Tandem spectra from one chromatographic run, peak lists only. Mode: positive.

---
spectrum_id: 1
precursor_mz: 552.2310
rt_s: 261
m_z: [93.0692, 132.0129, 161.1288, 209.1774, 251.0937, 303.1193, 358.2859, 395.2197, 413.2363, 414.2375, 417.1346, 417.2229, 418.1519, 422.8369, 429.2325, 431.2155, 431.2468, 455.1653, 463.0399, 493.1893, 494.1912, 510.9767, 511.2021, 512.2087, 512.2519, 529.2137, 530.2267, 531.2286, 532.2438, 532.6096, 537.1674, 547.2314]
i: [32, 39, 31, 44, 61, 35, 34, 250, 343, 184, 37, 38, 31, 32, 32, 37, 144, 31, 35, 100, 62, 35, 234, 37, 38, 1000, 147, 34, 31, 38, 32, 52]

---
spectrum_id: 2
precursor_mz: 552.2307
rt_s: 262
m_z: [78.0818, 134.0265, 135.1233, 136.9207, 161.1326, 163.1441, 172.9398, 181.0629, 188.1514, 202.1665, 269.1064, 274.9496, 331.1498, 335.0554, 339.1842, 375.0836, 379.1361, 395.2236, 402.1200, 413.1960, 413.2365, 414.2345, 415.2409, 431.2462, 449.2483, 485.5436, 493.1947, 511.2065, 512.2164, 517.3286, 529.2149, 530.2083, 531.2198, 547.1990, 549.1619, 549.2888]
i: [54, 49, 52, 49, 50, 54, 68, 52, 49, 54, 49, 54, 50, 52, 64, 49, 57, 166, 60, 60, 655, 267, 65, 189, 80, 54, 274, 435, 65, 62, 1000, 117, 134, 59, 64, 70]

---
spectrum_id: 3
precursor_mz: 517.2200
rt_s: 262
m_z: [81.0714, 142.9171, 142.9398, 155.0607, 160.9465, 162.1134, 163.1229, 194.0166, 215.0187, 240.9106, 275.1239, 284.1208, 291.1165, 297.1244, 300.2020, 319.1613, 339.9107, 357.1985, 358.2782, 383.2307, 389.1832, 391.2364, 392.8676, 422.4571, 429.0410, 447.8811, 450.4892, 466.2281, 475.4604, 482.8960, 493.1992, 499.7427, 514.2634, 514.3884, 515.3621, 517.2167]
i: [65, 102, 1000, 60, 62, 57, 60, 85, 55, 70, 72, 82, 57, 52, 52, 55, 87, 67, 90, 65, 87, 55, 85, 62, 70, 95, 65, 57, 67, 65, 72, 65, 67, 57, 70, 519]

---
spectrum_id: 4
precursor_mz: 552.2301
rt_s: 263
m_z: [135.1210, 136.9305, 161.0594, 163.1530, 175.0153, 191.0755, 223.1896, 224.9622, 229.2085, 256.2201, 309.0710, 313.0438, 323.1230, 332.1682, 341.2520, 395.2229, 396.2238, 397.2335, 413.2372, 414.2428, 431.2458, 432.2561, 449.2593, 450.2677, 458.1292, 486.5196, 493.1919, 496.3914, 511.2032, 512.2100, 513.1669, 525.6605, 529.2115, 530.2138, 531.2051, 547.5397]
i: [50, 40, 37, 58, 37, 67, 39, 41, 43, 43, 41, 41, 40, 39, 48, 103, 51, 45, 406, 70, 191, 154, 54, 41, 45, 43, 146, 47, 197, 190, 47, 55, 1000, 307, 125, 44]

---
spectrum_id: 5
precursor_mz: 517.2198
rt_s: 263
m_z: [79.1061, 120.0783, 136.0638, 142.9380, 157.0877, 162.1131, 167.0685, 177.0015, 181.1248, 213.0939, 243.0406, 244.9615, 286.9368, 324.9782, 327.1794, 329.2415, 357.2806, 362.1260, 366.1740, 378.1449, 387.0549, 388.1736, 426.7091, 426.8786, 439.0242, 451.0340, 457.1892, 464.0585, 464.1712, 466.2251, 469.0438, 476.7888, 499.9210, 514.3599, 515.3765, 517.2175]
i: [99, 60, 93, 1000, 84, 66, 60, 93, 63, 63, 135, 81, 78, 54, 63, 75, 72, 72, 135, 123, 63, 48, 60, 54, 78, 57, 48, 81, 81, 78, 63, 93, 54, 54, 78, 685]

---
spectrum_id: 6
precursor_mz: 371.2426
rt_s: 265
m_z: [81.0701, 121.0628, 131.0850, 133.1035, 135.1197, 136.0845, 147.1123, 159.1150, 165.1292, 173.1310, 181.1150, 190.8912, 191.1827, 195.1407, 203.1773, 210.1439, 212.9144, 261.1733, 271.1916, 273.2172, 286.1862, 303.2988, 313.1515, 313.2178, 329.1051, 329.1874, 338.7678, 339.1516, 346.1108, 346.1481, 348.7392, 349.0054, 355.2579, 355.9493, 356.2705, 371.2424]
i: [198, 80, 108, 101, 111, 80, 146, 233, 80, 125, 115, 104, 83, 76, 94, 87, 208, 90, 83, 76, 115, 118, 80, 104, 97, 142, 97, 80, 80, 90, 115, 194, 233, 80, 83, 1000]

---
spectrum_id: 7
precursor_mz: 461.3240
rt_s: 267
m_z: [85.0273, 118.0863, 129.1022, 147.1134, 169.0521, 212.1265, 226.1748, 239.1541, 267.2248, 273.2219, 286.0099, 303.1294, 306.8950, 344.0558, 345.1114, 350.0662, 351.1168, 351.9962, 356.1507, 358.9132, 370.4504, 377.1943, 385.6994, 389.0059, 390.0745, 399.2155, 400.8405, 402.8802, 409.8462, 412.0796, 413.7145, 426.0836, 450.8299, 458.8117, 459.2934, 461.3243]
i: [36, 44, 44, 41, 33, 33, 35, 60, 49, 41, 49, 43, 52, 36, 36, 47, 41, 39, 41, 33, 49, 47, 39, 47, 43, 50, 39, 33, 39, 41, 33, 36, 41, 44, 52, 1000]

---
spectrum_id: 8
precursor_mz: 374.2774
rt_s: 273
m_z: [133.1005, 145.1006, 159.1149, 173.1327, 185.1309, 199.1476, 213.1642, 227.1793, 239.1803, 245.1550, 254.2039, 273.1848, 319.2427, 337.2533, 355.2636, 356.2669, 357.2725, 374.2770]
i: [31, 49, 55, 31, 32, 47, 73, 48, 79, 68, 71, 45, 30, 56, 1000, 258, 36, 105]

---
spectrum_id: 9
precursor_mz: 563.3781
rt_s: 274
m_z: [129.1033, 180.9783, 192.9893, 201.1030, 245.0527, 247.1741, 280.9366, 289.1650, 326.8695, 355.2703, 366.2170, 375.6877, 381.3141, 385.1834, 427.0937, 437.2997, 438.1702, 448.4719, 449.9690, 465.2671, 476.8087, 480.1770, 488.0027, 506.1440, 506.7531, 514.9034, 516.9926, 537.2204, 541.2028, 542.3026, 546.6785, 546.7911, 547.5052, 554.2674, 561.2905, 563.3771]
i: [13, 8, 9, 10, 10, 8, 9, 9, 12, 25, 12, 11, 10, 10, 9, 18, 9, 9, 9, 9, 10, 18, 12, 12, 10, 17, 10, 9, 11, 10, 10, 14, 11, 9, 12, 1000]

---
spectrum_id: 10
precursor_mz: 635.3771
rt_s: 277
m_z: [136.0078, 227.1538, 227.1768, 234.9010, 254.1374, 256.9727, 287.0277, 292.1056, 321.1295, 321.1569, 330.0952, 345.1481, 347.1325, 377.1593, 384.3287, 393.1093, 413.1560, 421.3583, 453.2673, 459.3467, 460.3511, 464.3122, 471.2815, 474.0729, 503.2303, 511.2077, 545.1852, 558.0204, 561.0409, 564.9659, 569.2419, 579.3661, 605.0360, 614.0505, 626.3114, 635.3806]
i: [74, 74, 87, 115, 80, 74, 77, 90, 77, 90, 90, 96, 119, 119, 80, 77, 83, 77, 90, 154, 276, 170, 135, 83, 122, 125, 128, 74, 74, 77, 77, 93, 90, 103, 103, 1000]

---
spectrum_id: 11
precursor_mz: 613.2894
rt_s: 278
m_z: [133.0979, 135.1158, 141.0218, 164.8872, 182.1669, 189.1638, 201.1584, 202.0848, 287.1461, 298.1783, 313.1525, 314.1568, 325.1501, 364.3871, 365.3260, 366.1511, 366.3178, 383.3279, 384.3336, 401.3348, 402.3518, 413.2371, 419.3450, 427.9176, 431.2507, 474.6730, 491.2382, 494.2090, 511.1757, 511.2037, 532.8381, 542.6276, 559.3521, 573.2795, 593.2737, 595.3859]
i: [145, 122, 153, 153, 122, 130, 218, 790, 195, 164, 702, 198, 340, 149, 298, 176, 160, 1000, 267, 366, 145, 225, 214, 126, 164, 172, 126, 275, 271, 225, 134, 130, 141, 198, 145, 240]

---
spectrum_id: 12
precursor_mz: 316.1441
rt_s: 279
m_z: [81.0574, 120.0833, 123.0043, 124.0750, 149.0576, 150.0622, 151.0602, 162.1000, 176.0403, 178.0523, 180.1016, 181.0697, 181.1048, 182.0468, 184.1342, 194.0699, 196.0635, 197.0687, 198.1300, 206.0355, 221.1649, 222.0421, 223.0502, 240.0531, 241.0573, 245.1681, 248.8635, 256.2300, 258.0669, 262.0597, 282.2899, 303.1707, 304.1675, 306.1918, 310.0184, 316.1428]
i: [68, 151, 71, 329, 696, 110, 66, 71, 66, 184, 1000, 77, 96, 121, 66, 99, 118, 66, 85, 77, 74, 184, 71, 375, 68, 82, 93, 77, 216, 71, 79, 304, 93, 71, 68, 107]

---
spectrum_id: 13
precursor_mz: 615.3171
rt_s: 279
m_z: [146.0575, 149.1355, 150.1372, 154.9308, 161.1302, 172.9406, 188.0726, 190.0808, 202.0840, 203.0799, 205.1630, 229.1948, 255.2112, 269.2239, 303.1673, 304.1742, 313.1527, 314.1566, 323.1414, 325.1534, 326.1409, 365.3265, 366.1414, 367.1621, 383.3305, 384.3398, 385.1225, 385.3418, 395.2274, 401.3423, 419.3535, 493.1894, 511.2051, 529.2206, 613.2982, 615.3187]
i: [96, 65, 63, 60, 56, 70, 73, 60, 353, 60, 64, 87, 100, 74, 108, 59, 1000, 156, 61, 278, 112, 124, 55, 124, 403, 206, 55, 64, 72, 107, 82, 57, 159, 76, 687, 939]

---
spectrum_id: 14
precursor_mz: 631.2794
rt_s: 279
m_z: [149.1295, 192.1017, 201.1648, 204.0372, 222.0426, 223.0315, 232.1943, 240.0535, 274.2322, 303.1776, 329.1182, 345.1120, 347.1271, 348.1234, 359.1281, 360.0997, 365.1399, 377.1371, 378.1503, 382.0961, 383.3303, 399.1290, 399.2716, 400.1352, 401.1323, 459.3461, 467.2892, 506.1878, 508.2083, 510.1779, 577.5594, 611.2640, 615.4301, 628.3854, 629.2648, 631.2774]
i: [89, 92, 83, 163, 86, 95, 109, 375, 92, 149, 289, 92, 338, 155, 384, 126, 602, 295, 106, 123, 178, 112, 97, 169, 123, 135, 95, 189, 218, 89, 86, 106, 86, 117, 742, 1000]

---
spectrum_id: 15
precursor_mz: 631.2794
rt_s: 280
m_z: [154.9317, 175.1512, 178.0531, 180.1023, 217.0361, 222.0437, 240.0597, 246.9894, 254.0687, 285.1257, 329.1121, 345.1145, 347.1292, 347.1794, 348.1295, 359.1528, 363.1089, 365.1374, 366.1435, 369.1453, 383.1268, 383.3361, 400.1294, 401.1368, 423.7867, 459.3442, 460.3398, 506.1960, 507.1866, 508.2206, 509.2103, 576.4625, 602.2964, 629.2493, 629.3087, 631.2835]
i: [111, 95, 108, 228, 130, 190, 206, 89, 269, 133, 250, 161, 588, 95, 199, 101, 139, 639, 117, 95, 174, 120, 136, 275, 114, 123, 123, 263, 92, 206, 123, 89, 89, 212, 92, 1000]

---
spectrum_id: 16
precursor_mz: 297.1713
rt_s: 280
m_z: [83.0292, 103.0374, 110.0597, 111.0588, 124.0519, 124.0730, 125.0842, 126.0922, 131.0724, 134.0685, 136.0061, 136.0761, 138.0874, 154.0742, 155.0823, 164.0677, 164.1479, 166.0863, 167.0889, 172.0888, 179.0747, 179.0981, 180.1019, 181.1078, 192.0824, 206.1243, 209.1455, 231.1206, 232.9081, 235.1351, 237.1499, 251.1174, 255.1344, 261.0220, 271.1483, 295.1317]
i: [62, 69, 58, 89, 49, 214, 270, 379, 212, 49, 62, 78, 51, 453, 62, 58, 56, 1000, 100, 158, 80, 56, 706, 217, 58, 60, 60, 54, 58, 150, 56, 65, 85, 58, 103, 49]

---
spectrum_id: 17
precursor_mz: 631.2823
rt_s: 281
m_z: [94.9050, 149.1300, 176.0451, 180.1104, 206.0473, 236.0578, 256.9820, 258.0620, 273.1611, 303.1448, 303.1688, 337.1212, 344.1708, 347.1147, 348.1362, 365.1390, 377.1318, 381.3089, 382.1212, 400.1235, 401.1412, 402.2657, 452.1865, 457.3152, 459.3543, 463.2197, 466.9716, 504.8777, 506.1986, 508.2204, 524.2055, 526.6362, 544.9921, 574.1628, 629.2599, 631.2752]
i: [132, 222, 111, 111, 104, 226, 149, 205, 104, 139, 319, 115, 146, 236, 205, 580, 108, 132, 132, 108, 306, 118, 146, 111, 115, 118, 104, 170, 177, 243, 115, 111, 118, 111, 201, 1000]

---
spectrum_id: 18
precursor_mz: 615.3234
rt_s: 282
m_z: [95.0824, 146.0555, 163.1532, 172.9374, 178.1662, 190.0880, 191.0562, 202.0833, 303.1718, 304.1669, 311.1385, 313.1534, 325.1529, 337.1007, 360.8902, 383.3307, 384.3295, 385.3374, 395.2301, 401.3510, 413.2367, 414.2415, 419.3494, 431.2453, 488.2537, 490.2316, 493.1967, 511.1996, 529.2159, 541.3306, 559.3704, 595.3922, 596.3793, 608.0034, 613.3100, 615.3193]
i: [114, 95, 107, 82, 125, 123, 80, 205, 111, 77, 164, 937, 248, 82, 86, 396, 130, 107, 120, 89, 273, 148, 93, 134, 105, 148, 141, 205, 86, 86, 102, 130, 93, 91, 177, 1000]

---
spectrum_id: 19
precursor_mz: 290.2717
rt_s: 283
m_z: [85.0255, 95.0490, 116.0719, 119.0893, 134.0549, 162.0234, 188.9425, 197.0170, 207.0434, 214.2151, 218.9262, 224.1070, 226.0611, 228.0752, 242.2515, 243.2580, 249.1809, 250.9522, 252.2291, 269.0005, 278.6894, 279.1611]
i: [344, 328, 266, 359, 328, 328, 438, 312, 453, 266, 453, 406, 250, 438, 1000, 312, 390, 515, 375, 375, 453, 453]

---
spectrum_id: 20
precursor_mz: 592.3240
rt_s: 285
m_z: [124.0748, 136.0739, 163.0344, 164.0713, 180.1021, 181.1033, 301.1560, 303.1358, 303.1690, 304.1761, 343.1665, 344.1737, 346.1764, 364.8693, 370.8978, 376.9023, 383.2001, 465.2214, 466.2430, 467.2223, 468.2486, 469.2511, 497.0267, 589.2972, 592.3204]
i: [103, 34, 31, 100, 887, 119, 86, 55, 1000, 213, 338, 126, 31, 34, 31, 32, 37, 39, 32, 32, 164, 55, 34, 64, 47]

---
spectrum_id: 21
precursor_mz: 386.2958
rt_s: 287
m_z: [81.0689, 83.0852, 85.0294, 85.0653, 95.0834, 111.1139, 120.9770, 132.0862, 144.1044, 162.0081, 165.1624, 192.0133, 207.1014, 257.9722, 259.2422, 271.1318, 287.1102, 300.1168, 324.0029, 327.2240, 329.7020, 333.1531, 334.8825, 336.8905, 338.9245, 342.0642, 345.9181, 350.0081, 352.2530, 357.2517, 359.8759, 362.0232, 363.9958, 370.3271, 384.2839, 386.2905]
i: [74, 57, 23, 25, 77, 35, 28, 26, 30, 25, 82, 27, 26, 25, 28, 28, 27, 27, 40, 26, 25, 26, 26, 26, 31, 47, 38, 27, 27, 64, 32, 27, 37, 44, 59, 1000]

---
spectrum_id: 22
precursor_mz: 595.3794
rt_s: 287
m_z: [99.9894, 127.1126, 147.1183, 161.0960, 164.0718, 180.1029, 181.1080, 182.1115, 201.1589, 215.0917, 258.9815, 299.9979, 303.1697, 304.1654, 305.1752, 343.1681, 344.1717, 346.2227, 358.0617, 381.3068, 384.3324, 396.9807, 417.6597, 458.2129, 464.8187, 467.0185, 468.2415, 469.2497, 505.7005, 510.9345, 521.1334, 537.5914, 538.0198, 549.4838, 578.7823, 593.3228]
i: [48, 43, 40, 48, 76, 812, 45, 43, 43, 42, 51, 53, 1000, 72, 56, 116, 82, 42, 42, 45, 109, 42, 56, 55, 48, 43, 151, 59, 58, 42, 50, 48, 50, 55, 45, 148]

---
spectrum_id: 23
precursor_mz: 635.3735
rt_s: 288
m_z: [105.0730, 120.0817, 185.0695, 212.9541, 240.8917, 242.0005, 254.0761, 256.9764, 301.1690, 314.0119, 350.0917, 351.1054, 384.8655, 416.0053, 429.1212, 441.3347, 444.1267, 451.1567, 454.9832, 459.3473, 460.3496, 461.3508, 475.2017, 477.3573, 513.1520, 519.7966, 558.2344, 563.8558, 570.1714, 571.2863, 612.9539, 624.6450, 632.3661, 633.3091, 633.3862, 635.3764]
i: [66, 58, 63, 66, 69, 69, 79, 119, 113, 71, 77, 58, 79, 74, 84, 92, 108, 58, 58, 385, 277, 69, 55, 61, 66, 69, 74, 55, 55, 71, 55, 63, 82, 124, 63, 1000]

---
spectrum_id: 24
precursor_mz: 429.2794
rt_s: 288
m_z: [84.0757, 119.0844, 145.0987, 153.1225, 161.0991, 171.1186, 210.1229, 210.9064, 239.1456, 242.1623, 250.9610, 260.0389, 265.1054, 271.0946, 285.0399, 296.8631, 312.9303, 319.1140, 320.1997, 328.9685, 336.1422, 349.0733, 366.1788, 381.8923, 381.9979, 387.2474, 388.2489, 393.9576, 397.1877, 403.1902, 405.4998, 407.0596, 411.2941, 416.4645, 427.3200, 429.2817]
i: [54, 47, 45, 50, 52, 50, 42, 38, 54, 68, 42, 61, 45, 57, 73, 38, 45, 57, 57, 64, 54, 99, 71, 47, 64, 78, 66, 57, 40, 47, 54, 111, 71, 57, 76, 1000]

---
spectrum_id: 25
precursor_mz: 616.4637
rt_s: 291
m_z: [141.0172, 147.1164, 159.0275, 175.1333, 210.9223, 227.9331, 229.9157, 233.1706, 243.9418, 245.9357, 246.9237, 247.9318, 248.9183, 269.9321, 270.9186, 287.9464, 289.9430, 290.9247, 309.9525, 327.9626, 331.9511, 349.9644, 373.9618, 383.3293, 384.3336, 393.9660, 402.3400, 413.9776, 455.9826, 477.9863, 540.0109, 558.0219, 559.3696, 577.3652, 595.3856, 616.4562]
i: [448, 235, 366, 432, 229, 328, 350, 251, 574, 552, 634, 732, 306, 383, 262, 404, 229, 383, 262, 235, 699, 323, 295, 1000, 618, 350, 235, 257, 481, 432, 667, 465, 383, 355, 235, 590]

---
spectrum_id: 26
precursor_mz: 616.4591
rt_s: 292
m_z: [125.9907, 185.9530, 204.9706, 212.9201, 227.9269, 243.9423, 244.9269, 245.9381, 246.9167, 247.9333, 248.9134, 250.9143, 254.9280, 265.9450, 267.9411, 269.9282, 287.9480, 289.9455, 292.9204, 327.9610, 329.9544, 331.9552, 351.9538, 363.0834, 383.3292, 384.3407, 393.9699, 413.2361, 413.9743, 415.9783, 455.9905, 475.9944, 477.9897, 540.0061, 558.0146, 616.4630]
i: [215, 248, 190, 219, 241, 380, 274, 609, 391, 489, 347, 259, 299, 332, 292, 314, 442, 540, 223, 241, 237, 303, 409, 193, 649, 325, 493, 190, 307, 303, 208, 471, 299, 1000, 551, 248]

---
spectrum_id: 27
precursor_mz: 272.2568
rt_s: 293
m_z: [98.0784, 122.1002, 146.1077, 149.1269, 162.0862, 178.0396, 217.0062, 224.2416, 228.9731, 230.1362, 230.9762, 235.1413, 236.0969, 236.2390, 237.1538, 239.1782, 239.9035, 245.0524, 247.1333, 254.2472, 255.2495, 256.2596]
i: [57, 47, 79, 47, 69, 57, 59, 79, 59, 52, 54, 66, 44, 101, 64, 71, 57, 61, 44, 1000, 128, 49]

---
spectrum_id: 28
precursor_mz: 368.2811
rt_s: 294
m_z: [84.9594, 85.0257, 86.0299, 93.0674, 121.0091, 139.1504, 144.1041, 158.0432, 175.0345, 179.0107, 183.9500, 189.1648, 196.8824, 198.1106, 213.1070, 218.1194, 233.1662, 234.0646, 245.9166, 250.9330, 257.2249, 271.9207, 289.2166, 291.9842, 293.1041, 304.8819, 305.0738, 307.0139, 335.4094, 339.8952, 347.1267, 351.0366, 366.1301, 368.2824]
i: [66, 126, 60, 63, 66, 57, 124, 69, 69, 92, 72, 60, 66, 66, 69, 66, 78, 72, 69, 60, 75, 78, 60, 57, 60, 78, 109, 72, 98, 66, 124, 57, 141, 1000]

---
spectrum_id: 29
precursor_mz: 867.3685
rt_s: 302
m_z: [205.1107, 276.9445, 296.8319, 300.9155, 369.9599, 429.0645, 436.9421, 437.1657, 453.1676, 454.1380, 454.1697, 455.1716, 458.0063, 458.3337, 471.0737, 480.0789, 485.9262, 500.8279, 525.4195, 539.7584, 602.0163, 610.5345, 615.2039, 631.0906, 656.2004, 680.5521, 694.3005, 752.9780, 770.9796, 773.0147, 781.1445, 799.3036, 800.9984, 803.0570, 821.0789, 861.1173]
i: [54, 50, 63, 52, 59, 41, 47, 50, 1000, 81, 255, 293, 79, 47, 41, 54, 61, 52, 41, 41, 61, 47, 59, 43, 45, 41, 65, 43, 41, 50, 54, 43, 45, 47, 45, 50]

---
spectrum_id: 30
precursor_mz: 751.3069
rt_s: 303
m_z: [175.0417, 189.1229, 280.1044, 281.0919, 335.3046, 336.8871, 337.0992, 338.2721, 341.2360, 345.7819, 390.4116, 396.0373, 437.1222, 437.1928, 438.1967, 439.1957, 440.5073, 459.7045, 461.2328, 476.3321, 529.0973, 534.7781, 535.0564, 543.7546, 565.1223, 583.1800, 592.9695, 653.0266, 659.5107, 662.9756, 664.7762, 692.4301, 718.0817, 719.1017]
i: [49, 34, 37, 36, 59, 54, 59, 31, 37, 33, 36, 40, 33, 1000, 241, 116, 33, 34, 36, 33, 37, 39, 31, 37, 41, 43, 39, 56, 40, 34, 44, 36, 33, 33]

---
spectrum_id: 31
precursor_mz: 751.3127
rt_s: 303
m_z: [104.1049, 156.9824, 176.8907, 193.1113, 218.0188, 237.2426, 263.2407, 272.1309, 279.0895, 287.0733, 295.1570, 320.1726, 341.9048, 353.2010, 361.8914, 372.1619, 380.3536, 389.9055, 394.0526, 437.1350, 437.1942, 438.1969, 466.1416, 489.0439, 502.7547, 534.6671, 548.8621, 561.9827, 590.7886, 658.0504, 669.2059, 671.3480, 707.0214, 710.8946, 711.1355, 733.0488]
i: [65, 75, 75, 65, 72, 75, 75, 100, 69, 78, 69, 59, 100, 59, 65, 93, 103, 59, 69, 87, 1000, 439, 59, 75, 78, 75, 72, 93, 87, 72, 62, 62, 62, 72, 69, 69]

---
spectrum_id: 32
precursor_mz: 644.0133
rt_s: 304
m_z: [83.0215, 87.0527, 144.0709, 213.9736, 231.9830, 247.1452, 263.1317, 271.2144, 274.1124, 286.0064, 288.1300, 316.1001, 318.0198, 320.9915, 331.1530, 344.1740, 365.0905, 401.9512, 419.3999, 431.6900, 452.0624, 466.2353, 466.6902, 468.2625, 481.7052, 489.1879, 514.9741, 517.9345, 557.0132, 573.9520, 585.8846, 590.2479, 599.2093, 599.9948, 641.6688, 644.0151]
i: [69, 71, 66, 77, 71, 63, 89, 71, 63, 123, 74, 83, 123, 69, 66, 74, 74, 77, 91, 63, 63, 86, 74, 74, 63, 74, 66, 66, 69, 71, 63, 83, 63, 66, 69, 1000]

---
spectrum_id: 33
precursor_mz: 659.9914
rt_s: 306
m_z: [89.0587, 117.0900, 118.0944, 154.8424, 175.1345, 233.1719, 248.0004, 291.2207, 299.1355, 303.1748, 337.1018, 361.0795, 401.7912, 447.5074, 454.4168, 459.1095, 473.4623, 505.4531, 523.4764, 526.9963, 536.2397, 537.2445, 557.8374, 570.9247, 585.0750, 604.3043, 605.7374, 617.2974, 627.2451, 635.8889, 637.0460, 640.2145, 642.0430, 655.0604, 657.3036, 659.9885]
i: [91, 1000, 114, 68, 509, 78, 70, 91, 105, 76, 106, 125, 78, 112, 80, 93, 76, 74, 76, 91, 74, 86, 118, 89, 143, 76, 70, 89, 68, 70, 76, 80, 78, 68, 74, 110]

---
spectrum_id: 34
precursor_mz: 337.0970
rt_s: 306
m_z: [102.0518, 124.0848, 133.0654, 171.0308, 182.9930, 185.0418, 200.0240, 216.7490, 221.0244, 254.0323, 258.9344, 268.9441, 274.9695, 279.8685, 303.1051, 303.1691, 315.9239, 320.1267, 326.3510, 333.1997, 335.1558, 335.2249]
i: [481, 577, 423, 346, 443, 346, 462, 539, 443, 558, 462, 443, 519, 327, 769, 462, 500, 346, 443, 308, 423, 1000]

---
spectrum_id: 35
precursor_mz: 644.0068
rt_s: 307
m_z: [98.8660, 98.9861, 115.0410, 133.0087, 199.1797, 213.0114, 213.8665, 225.1384, 236.9156, 251.1603, 281.9950, 286.0640, 296.8642, 303.9003, 304.1977, 317.0629, 338.2880, 363.1347, 364.9778, 386.9237, 397.0382, 406.1736, 415.3253, 416.9468, 430.6584, 447.1316, 454.8247, 466.2652, 530.2386, 543.1596, 554.5430, 561.7021, 571.3416, 574.4819, 609.2245, 644.0074]
i: [61, 69, 64, 58, 61, 94, 58, 64, 64, 72, 75, 97, 75, 61, 69, 130, 72, 72, 58, 66, 55, 55, 97, 83, 66, 77, 75, 55, 72, 58, 61, 99, 75, 64, 66, 1000]

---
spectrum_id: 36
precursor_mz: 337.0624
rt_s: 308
m_z: [95.0858, 150.8933, 161.0141, 177.1208, 216.1504, 223.1310, 224.0681, 230.0988, 233.8912, 245.8662, 250.8775, 254.2362, 258.1640, 273.1037, 277.0276, 295.0304, 299.2059, 303.1786, 307.1165, 309.1732, 315.1304, 316.1602, 324.2058, 327.9128, 329.1729, 337.0612]
i: [451, 392, 412, 412, 314, 373, 392, 471, 588, 333, 373, 510, 706, 471, 392, 510, 529, 510, 863, 706, 471, 373, 510, 431, 490, 1000]

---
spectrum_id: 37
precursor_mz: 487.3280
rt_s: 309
m_z: [122.1051, 145.1037, 162.1164, 181.0124, 189.0512, 191.0882, 213.0571, 236.1246, 247.0812, 253.9120, 254.1177, 276.8601, 279.2258, 284.9254, 289.1100, 306.0926, 342.0557, 344.1249, 348.0973, 354.0898, 360.0206, 399.4886, 406.9689, 407.1689, 414.2209, 426.1935, 440.6539, 446.2855, 447.2382, 461.0249, 465.8917, 467.2785, 478.0250, 479.7282, 485.2673, 487.3218]
i: [111, 73, 178, 80, 73, 64, 61, 83, 131, 67, 67, 105, 76, 64, 102, 67, 61, 61, 70, 118, 105, 80, 64, 70, 67, 188, 127, 80, 105, 70, 73, 102, 86, 64, 64, 1000]

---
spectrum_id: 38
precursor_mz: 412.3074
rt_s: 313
m_z: [94.0782, 95.0898, 113.0929, 115.0328, 119.0857, 121.0916, 129.1005, 133.0645, 135.1180, 136.0076, 140.0941, 141.1287, 149.1349, 152.8856, 174.9766, 190.1726, 191.1769, 198.8939, 206.9211, 213.9639, 215.0990, 219.0142, 235.0868, 251.1912, 292.9408, 310.1102, 316.8514, 321.2188, 337.6518, 339.1065, 342.0678, 382.8630, 389.2836, 391.0113, 410.2756, 412.3091]
i: [67, 79, 100, 70, 146, 97, 55, 55, 73, 85, 55, 64, 94, 55, 73, 67, 76, 61, 76, 70, 73, 79, 70, 67, 76, 73, 58, 64, 82, 122, 88, 76, 76, 79, 131, 1000]

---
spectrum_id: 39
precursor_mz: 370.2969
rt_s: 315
m_z: [81.0707, 85.0154, 85.0282, 121.1052, 147.0790, 157.0453, 158.0229, 159.1045, 180.9713, 189.1616, 192.1839, 209.0038, 233.0078, 233.0992, 247.9302, 256.0284, 266.2165, 268.2552, 274.9300, 276.9997, 283.2868, 294.2468, 298.9805, 305.8022, 308.9586, 313.9486, 326.0553, 342.8364, 346.6718, 348.0066, 349.1592, 358.1865, 360.2312, 368.2939, 370.2989]
i: [58, 69, 385, 91, 58, 51, 51, 51, 53, 53, 69, 60, 51, 56, 49, 51, 58, 78, 58, 53, 69, 49, 80, 53, 51, 49, 78, 60, 56, 53, 53, 58, 56, 71, 1000]

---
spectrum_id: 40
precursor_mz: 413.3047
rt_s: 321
m_z: [85.1046, 113.0577, 121.1025, 123.1144, 133.0632, 133.1789, 135.1273, 145.0988, 146.1042, 159.1201, 168.1045, 169.0997, 171.1125, 176.9949, 211.1566, 213.1653, 226.1642, 227.1873, 239.1764, 251.0035, 254.1904, 255.2147, 263.1236, 265.9316, 267.1378, 281.1398, 282.1445, 287.1951, 331.2104, 373.1126, 389.1897, 395.1900, 395.2961, 396.2959, 397.3038, 413.3072]
i: [47, 45, 151, 50, 629, 65, 115, 201, 48, 73, 48, 59, 57, 45, 91, 120, 47, 125, 52, 77, 63, 66, 57, 50, 56, 149, 47, 73, 73, 48, 50, 73, 1000, 294, 90, 575]

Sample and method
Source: Homo sapiens
MS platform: impact
Study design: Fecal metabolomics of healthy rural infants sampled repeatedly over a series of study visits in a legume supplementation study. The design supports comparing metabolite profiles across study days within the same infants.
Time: day 0
Method: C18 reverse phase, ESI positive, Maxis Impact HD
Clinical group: healthy
Material: feces
Extract: ethanol-water (9:1)
Dataset: Malawi Legume Study
Tags: Stool, metabolomics
